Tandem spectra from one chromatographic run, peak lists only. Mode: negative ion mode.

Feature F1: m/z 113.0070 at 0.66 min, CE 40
• 52.6973/84
• 56.9977/83
• 68.9950/96
• 102.6641/100

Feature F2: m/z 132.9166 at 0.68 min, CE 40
• 62.3657/100
• 76.1321/63
• 91.3538/74
• 103.1823/83
• 108.2362/68

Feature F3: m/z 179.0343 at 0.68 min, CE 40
• 90.9970/39
• 122.9579/4
• 134.9870/100
• 150.9531/16
• 179.0366/14

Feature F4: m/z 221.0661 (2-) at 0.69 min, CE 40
• 79.2806/8
• 89.5293/8
• 92.9949/14
• 107.9800/8
• 131.4531/8
• 158.9237/9
• 174.9174/38
• 176.9352/16
• 184.8776/11
• 185.6445/10
• 191.0002/19
• 192.9288/100
• 202.8910/9
• 202.9152/21
• 206.0215/46
• 214.4696/9
• 221.0682/12
• 300.9962/14

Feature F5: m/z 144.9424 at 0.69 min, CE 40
• 50.1847/79
• 55.6772/61
• 62.3732/100
• 92.2102/74
• 106.6285/71

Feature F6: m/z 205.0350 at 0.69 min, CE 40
• 75.0082/61
• 92.9377/23
• 92.9953/29
• 114.9522/22
• 117.0137/31
• 120.9905/37
• 130.9440/18
• 130.9668/62
• 140.9966/35
• 148.9781/26
• 158.9521/100
• 158.9644/25
• 160.9566/32
• 161.0048/61
• 176.8977/33
• 176.9584/22
• 176.9738/83

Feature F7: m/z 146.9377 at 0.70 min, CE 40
• 62.4004/100
• 91.3438/58

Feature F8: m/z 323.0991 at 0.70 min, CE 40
• 78.9581/81
• 107.1400/71
• 130.8368/64
• 274.0742/88
• 288.1024/100

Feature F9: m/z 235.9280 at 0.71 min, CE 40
• 67.6741/37
• 78.5279/33
• 83.5532/32
• 92.0929/32
• 100.3473/34
• 103.9199/62
• 129.4947/38
• 168.7886/41
• 217.4863/35
• 217.5868/51
• 221.5661/84
• 221.5905/100

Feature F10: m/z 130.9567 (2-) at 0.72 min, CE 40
• 62.3854/22
• 62.3886/33
• 65.9483/17
• 91.2193/17
• 109.5032/22
• 119.2704/27
• 125.0363/25
• 125.8403/20
• 159.9015/19
• 216.7710/49
• 216.7960/100

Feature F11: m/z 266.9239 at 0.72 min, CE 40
• 51.4270/28
• 57.8231/27
• 74.5703/33
• 81.4546/27
• 95.4588/30
• 98.9556/35
• 124.7449/30
• 158.7513/33
• 198.9379/57
• 216.7694/52
• 221.5910/100

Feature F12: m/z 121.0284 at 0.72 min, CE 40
• 54.3944/5
• 62.3462/4
• 83.4875/5
• 90.5467/5
• 106.0648/5
• 121.0284/100

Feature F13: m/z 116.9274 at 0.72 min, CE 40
• 50.6647/16
• 52.1878/17
• 57.5217/17
• 62.3815/19
• 94.1169/17
• 97.0346/18
• 116.9273/100

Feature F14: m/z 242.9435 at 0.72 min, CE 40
• 118.9651/16
• 146.9603/78
• 174.9554/100
• 215.9868/16

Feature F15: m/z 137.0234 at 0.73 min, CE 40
• 53.6738/51
• 54.9168/52
• 55.5063/48
• 58.0154/60
• 61.3490/62
• 62.3608/100
• 126.4971/64

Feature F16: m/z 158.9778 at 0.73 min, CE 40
• 70.9978/5
• 86.9927/11
• 102.9876/31
• 114.9877/9
• 130.9826/100
• 158.9773/7

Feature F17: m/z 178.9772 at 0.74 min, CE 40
• 59.0131/3
• 90.9970/39
• 122.9578/5
• 134.9870/100
• 150.9532/13
• 178.9774/33

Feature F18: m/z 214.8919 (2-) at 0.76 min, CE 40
• 51.5464/26
• 53.7490/32
• 56.4004/34
• 62.4120/51
• 68.0275/32
• 73.7184/28
• 86.1249/29
• 126.9113/57
• 128.9967/34
• 142.9075/54
• 159.1029/38
• 170.9028/100
• 181.1824/27
• 300.9759/48

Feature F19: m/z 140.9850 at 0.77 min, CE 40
• 61.3471/49
• 62.3946/100
• 64.6519/44
• 98.7056/54
• 105.0342/47

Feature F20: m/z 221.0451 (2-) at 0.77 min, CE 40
• 50.2341/8
• 51.7200/8
• 62.3791/12
• 71.0128/10
• 78.8552/9
• 125.7167/9
• 147.2805/8
• 159.2963/10
• 174.9180/47
• 176.9341/13
• 190.9991/18
• 192.9283/100
• 202.9150/11
• 206.0250/29
• 217.7926/55
• 221.0476/29
• 287.6890/10
• 300.9888/21

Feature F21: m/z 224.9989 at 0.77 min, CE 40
• 59.0129/36
• 87.0326/26
• 89.0242/100
• 126.9049/30
• 179.0575/52
• 217.9285/30
• 220.8935/27
• 225.0000/39

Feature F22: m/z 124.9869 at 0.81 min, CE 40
• 59.7642/59
• 62.3461/100
• 68.0219/73
• 76.0789/64
• 83.5278/58

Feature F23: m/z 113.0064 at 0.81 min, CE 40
• 50.7858/87
• 62.3694/100
• 70.4114/97
• 72.1791/97
• 73.6479/100
• 78.2128/88
• 87.8242/93
• 109.5838/92

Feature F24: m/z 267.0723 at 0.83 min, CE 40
• 55.9287/10
• 142.9461/15
• 198.9376/21
• 200.7994/14
• 216.7636/100
• 216.7891/20

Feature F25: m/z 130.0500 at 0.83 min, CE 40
• 50.4243/47
• 50.5529/52
• 62.3977/100
• 87.4974/44

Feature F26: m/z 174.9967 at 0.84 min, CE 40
• 118.9652/31
• 146.9603/100

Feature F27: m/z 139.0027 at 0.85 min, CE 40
• 56.3264/100
• 56.6851/85
• 79.5419/80
• 97.6768/96
• 101.6103/83
• 107.0083/84
• 115.0753/90

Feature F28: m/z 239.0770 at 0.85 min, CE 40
• 78.9585/13
• 102.9566/62
• 130.8810/15
• 158.9259/17
• 192.1117/13
• 192.8866/14
• 210.8952/71
• 216.8229/100
• 216.8489/27

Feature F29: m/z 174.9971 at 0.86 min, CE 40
• 118.9650/31
• 146.9600/100

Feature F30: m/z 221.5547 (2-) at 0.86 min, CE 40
• 53.5218/9
• 62.4113/17
• 75.0084/10
• 92.9952/15
• 139.6492/11
• 140.4776/11
• 158.9246/13
• 174.9207/38
• 191.0007/29
• 192.9286/100
• 199.5849/11
• 202.9154/14
• 206.0250/33
• 215.0390/42
• 215.0651/86
• 300.9933/37
• 319.0956/10
• 358.0057/12

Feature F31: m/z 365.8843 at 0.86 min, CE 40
• 68.9635/45
• 87.0745/48
• 156.8717/50
• 215.0224/94
• 215.0716/100
• 301.0040/77
• 349.2471/49

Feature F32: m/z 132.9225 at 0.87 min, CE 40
• 52.2554/69
• 52.9335/75
• 54.5167/81
• 62.3566/100
• 101.4895/78

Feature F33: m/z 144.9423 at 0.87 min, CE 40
• 51.4700/75
• 58.3426/76
• 62.3790/100
• 66.4761/67
• 81.1758/72
• 110.0128/80

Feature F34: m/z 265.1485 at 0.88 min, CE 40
• 96.9588/66
• 112.9857/30
• 152.8955/16
• 163.1448/12
• 196.8861/17
• 215.7866/100
• 219.8477/15
• 236.8794/12
• 254.8988/11
• 265.1483/98

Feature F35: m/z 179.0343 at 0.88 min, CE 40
• 90.9970/39
• 122.9593/4
• 134.9870/100
• 150.9533/14
• 179.0362/11

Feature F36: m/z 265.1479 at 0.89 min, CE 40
• 67.0373/10
• 93.9693/12
• 96.9587/92
• 112.9858/40
• 152.8950/29
• 216.1686/73
• 216.1950/45
• 265.1481/100

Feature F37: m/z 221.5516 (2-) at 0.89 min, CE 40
• 50.3057/11
• 73.4974/9
• 92.9953/20
• 95.0138/13
• 113.0018/16
• 148.3830/12
• 158.9245/14
• 174.9200/36
• 190.9997/24
• 192.9284/100
• 206.0240/44
• 218.0257/18
• 219.6338/11

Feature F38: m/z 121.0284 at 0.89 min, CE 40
• 99.8346/4
• 113.6425/5
• 121.0284/100

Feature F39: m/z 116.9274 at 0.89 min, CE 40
• 53.6878/17
• 99.9255/36
• 116.9272/100

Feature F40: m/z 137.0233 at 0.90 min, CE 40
• 60.3313/74
• 62.3816/100

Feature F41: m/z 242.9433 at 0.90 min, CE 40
• 118.9651/15
• 146.9603/73
• 174.9554/100

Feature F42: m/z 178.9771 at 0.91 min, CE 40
• 90.9970/39
• 122.9593/3
• 134.9870/100
• 150.9532/14
• 178.9789/32

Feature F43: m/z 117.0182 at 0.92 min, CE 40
• 56.8758/47
• 62.4015/85
• 87.5379/45
• 99.9253/100

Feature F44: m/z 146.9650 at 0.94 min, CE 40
• 57.0905/72
• 61.9875/86
• 62.3992/100
• 69.0417/57
• 112.2288/69
• 140.8064/78

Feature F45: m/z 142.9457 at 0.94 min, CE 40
• 56.0666/98
• 65.3134/90
• 76.5512/96
• 83.9933/100
• 132.6144/94

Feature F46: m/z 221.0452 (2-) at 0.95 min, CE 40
• 62.3847/9
• 62.3880/14
• 92.9949/11
• 124.4837/10
• 158.9236/10
• 174.9184/49
• 176.9354/14
• 189.7914/9
• 190.9993/15
• 192.9285/100
• 202.8892/10
• 202.9147/15
• 206.0245/29
• 216.7685/38
• 216.7952/39
• 221.0484/22
• 300.9861/23
• 414.4676/9

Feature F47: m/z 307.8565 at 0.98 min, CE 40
• 87.0080/47
• 104.0653/22
• 134.9636/21
• 219.9932/100
• 261.8907/27

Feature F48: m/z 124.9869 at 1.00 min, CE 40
• 51.9142/69
• 58.9163/54
• 61.5334/71
• 62.4032/100
• 66.2822/58
• 70.7924/72
• 118.3574/63

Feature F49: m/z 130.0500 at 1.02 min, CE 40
• 62.3585/96
• 69.5476/95
• 83.7925/100
• 84.4803/90
• 102.1405/99

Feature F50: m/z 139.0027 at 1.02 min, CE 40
• 51.6307/63
• 51.6443/55
• 58.6931/52
• 59.6139/60
• 60.1516/51
• 62.3797/100
• 63.1254/50
• 80.2307/64
• 83.1918/48
• 87.1764/58
• 105.0785/60
• 121.9732/56
• 132.8166/54

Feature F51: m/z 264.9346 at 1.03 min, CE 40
• 96.9597/100
• 112.9854/45
• 251.9907/20

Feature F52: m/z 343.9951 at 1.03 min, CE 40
• 74.0285/48
• 126.8663/40
• 241.9673/53
• 300.9930/66
• 343.9988/100

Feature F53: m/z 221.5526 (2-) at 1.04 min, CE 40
• 60.7630/9
• 62.3563/10
• 76.0396/12
• 92.9952/10
• 101.0241/13
• 109.0288/11
• 152.9437/8
• 159.0172/9
• 174.9205/27
• 176.9339/12
• 190.9990/19
• 192.9285/100
• 193.9289/11
• 197.5281/9
• 206.0245/33
• 218.5607/33
• 218.5877/25
• 268.4254/10

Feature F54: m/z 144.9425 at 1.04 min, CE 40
• 51.0974/71
• 78.8841/63
• 130.0951/100

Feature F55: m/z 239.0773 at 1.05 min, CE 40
• 78.9586/19
• 102.9557/100
• 192.8856/34
• 210.8949/99

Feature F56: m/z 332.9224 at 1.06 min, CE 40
• 76.8758/18
• 106.9892/16
• 112.9862/24
• 139.8651/15
• 181.1174/16
• 217.0352/24
• 217.0605/100
• 300.9895/38

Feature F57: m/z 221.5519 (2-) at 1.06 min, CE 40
• 76.1113/10
• 92.9949/19
• 151.6721/9
• 156.9917/10
• 158.9242/13
• 163.2282/9
• 174.9198/36
• 176.9344/15
• 190.9996/16
• 192.9282/100
• 202.9138/22
• 206.0238/37
• 218.0236/11
• 300.9961/20
• 311.3326/11
• 364.9660/12

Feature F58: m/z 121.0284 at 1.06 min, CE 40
• 51.5049/4
• 62.3474/7
• 89.4919/4
• 121.0285/100

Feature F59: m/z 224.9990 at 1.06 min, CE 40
• 59.0131/71
• 89.0241/100
• 131.0125/31
• 179.0570/67
• 217.8994/25

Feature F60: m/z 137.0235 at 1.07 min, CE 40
• 51.8228/70
• 54.1988/71
• 60.8159/71
• 60.8624/79
• 62.3469/100
• 79.0837/80

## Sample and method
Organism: Triticum aestivum
Mass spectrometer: Thermo Q Exactive HF-X Orbitrap
Strain: Zhoumai 22
Material: grain
Extract: 80% methanol
Method: negative polarity, C18
This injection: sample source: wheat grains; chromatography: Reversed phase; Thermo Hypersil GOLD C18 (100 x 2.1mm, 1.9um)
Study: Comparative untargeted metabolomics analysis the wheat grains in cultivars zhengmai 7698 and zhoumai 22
